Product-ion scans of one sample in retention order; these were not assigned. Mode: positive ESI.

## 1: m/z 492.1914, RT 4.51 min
large (over 25%): 256.093 336.121 418.162 | medium (5 to 25%): 226.080 259.092 376.151 419.170 420.173 | small (up to 5%): 213.098 404.140

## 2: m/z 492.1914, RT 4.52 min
large (over 25%): 148.036 255.084 256.095 336.117 | medium (5 to 25%): 107.009 120.080 146.024 182.055 185.110 418.156

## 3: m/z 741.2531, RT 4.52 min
large (over 25%): 150.091 433.129 434.136 591.200 | medium (5 to 25%): 107.047 234.111 485.159 509.161 573.188 592.201

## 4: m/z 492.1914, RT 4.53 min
large (over 25%): 256.094 336.120 418.161 492.197 | medium (5 to 25%): 419.166 420.173 | small (up to 5%): 297.097 376.155 421.178 432.177

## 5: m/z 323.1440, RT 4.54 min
large (over 25%): 287.128 305.137 323.148 | medium (5 to 25%): 175.039 193.049 269.115 | small (up to 5%): 119.050 241.089 259.135 277.176

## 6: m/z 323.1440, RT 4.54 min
large (over 25%): 269.117 287.127 | medium (5 to 25%): 95.084 109.100 175.039 189.054 199.039 201.126 259.134 305.133

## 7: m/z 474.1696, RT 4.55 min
large (over 25%): 456.166 | medium (5 to 25%): 438.155 474.176 | small (up to 5%): 457.171

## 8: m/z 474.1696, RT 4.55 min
large (over 25%): 438.156 456.166 | medium (5 to 25%): 212.079 238.061 240.077 371.113 410.159 420.140 439.157 | small (up to 5%): 397.125

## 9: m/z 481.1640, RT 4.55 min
large (over 25%): 183.091 191.081 211.085 401.160 445.149 446.158 463.159 | medium (5 to 25%): 186.078 199.084 227.081

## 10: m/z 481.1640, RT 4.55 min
large (over 25%): 183.091 191.081 | medium (5 to 25%): 173.070 186.078 197.070 199.084 211.086 213.103 227.080 256.085

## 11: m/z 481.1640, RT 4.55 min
large (over 25%): 156.081 171.092 173.071 183.091 199.086 | medium (5 to 25%): 130.064 182.084 186.078 191.082 210.077

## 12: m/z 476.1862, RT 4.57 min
large (over 25%): 213.102 440.172 458.183 | medium (5 to 25%): 228.078 476.193 | small (up to 5%): 185.107 441.174

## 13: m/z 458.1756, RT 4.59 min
large (over 25%): 213.103 440.172 458.182 | medium (5 to 25%): 228.077 | small (up to 5%): 185.107 441.174

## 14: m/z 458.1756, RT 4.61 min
large (over 25%): 213.102 440.172 458.182 | medium (5 to 25%): 228.077

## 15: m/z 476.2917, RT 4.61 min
large (over 25%): 213.103 440.173 458.183 | medium (5 to 25%): 228.077 441.176 | small (up to 5%): 185.108 459.185

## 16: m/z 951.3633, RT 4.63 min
large (over 25%): 440.172 458.182 476.193 | medium (5 to 25%): 213.101 | small (up to 5%): 441.172 459.185 477.194

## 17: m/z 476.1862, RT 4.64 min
large (over 25%): 213.103 440.173 458.183 | medium (5 to 25%): 228.077 476.193 | small (up to 5%): 441.175

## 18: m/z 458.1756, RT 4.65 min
large (over 25%): 213.102 440.172 458.182 | medium (5 to 25%): 228.077 | small (up to 5%): 185.108

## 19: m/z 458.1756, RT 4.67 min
large (over 25%): 213.102 440.171 458.182 | medium (5 to 25%): 228.075 | small (up to 5%): 185.106 441.174

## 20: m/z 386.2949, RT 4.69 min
large (over 25%): 174.149 185.164 213.160 | medium (5 to 25%): 86.097 132.102 273.216 | small (up to 5%): 72.082 160.134 175.150 227.173

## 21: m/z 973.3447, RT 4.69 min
large (over 25%): 498.174 | small (up to 5%): 386.304 463.159 499.181 568.233

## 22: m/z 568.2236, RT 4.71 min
large (over 25%): 185.099 186.107 524.243 | medium (5 to 25%): 506.232 | small (up to 5%): 230.096

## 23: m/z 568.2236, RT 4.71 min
large (over 25%): 185.099 186.107 | medium (5 to 25%): 60.081 126.024 127.032 | small (up to 5%): 401.153

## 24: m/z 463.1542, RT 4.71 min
large (over 25%): 445.151 | medium (5 to 25%): 199.087 229.061 257.092 383.150 427.140 | small (up to 5%): 229.096 241.060 446.154

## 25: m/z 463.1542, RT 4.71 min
large (over 25%): 199.086 229.097 257.092 | medium (5 to 25%): 171.091 229.061 241.061 355.156 383.150 427.139 445.151

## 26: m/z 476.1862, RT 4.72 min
large (over 25%): 213.103 440.172 458.182 | medium (5 to 25%): 228.076 476.193

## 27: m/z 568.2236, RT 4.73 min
large (over 25%): 524.242 568.232 | medium (5 to 25%): 186.106 | small (up to 5%): 185.098 230.095 506.230 525.242

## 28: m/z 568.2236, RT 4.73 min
large (over 25%): 185.099 186.106 | medium (5 to 25%): 126.024 127.032 | small (up to 5%): 60.081 401.152

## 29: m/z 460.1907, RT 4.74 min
large (over 25%): 213.103 442.188 | medium (5 to 25%): 185.108 230.093 | small (up to 5%): 414.190 424.176

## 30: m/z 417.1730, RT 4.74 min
large (over 25%): 348.109 417.179 | medium (5 to 25%): 332.090 349.116 374.160 386.161 | small (up to 5%): 333.096 358.165 385.151 402.156

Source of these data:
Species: Penicillium atrosanguineum
Instrument: 6545 Q-TOF LC/MS
Preparation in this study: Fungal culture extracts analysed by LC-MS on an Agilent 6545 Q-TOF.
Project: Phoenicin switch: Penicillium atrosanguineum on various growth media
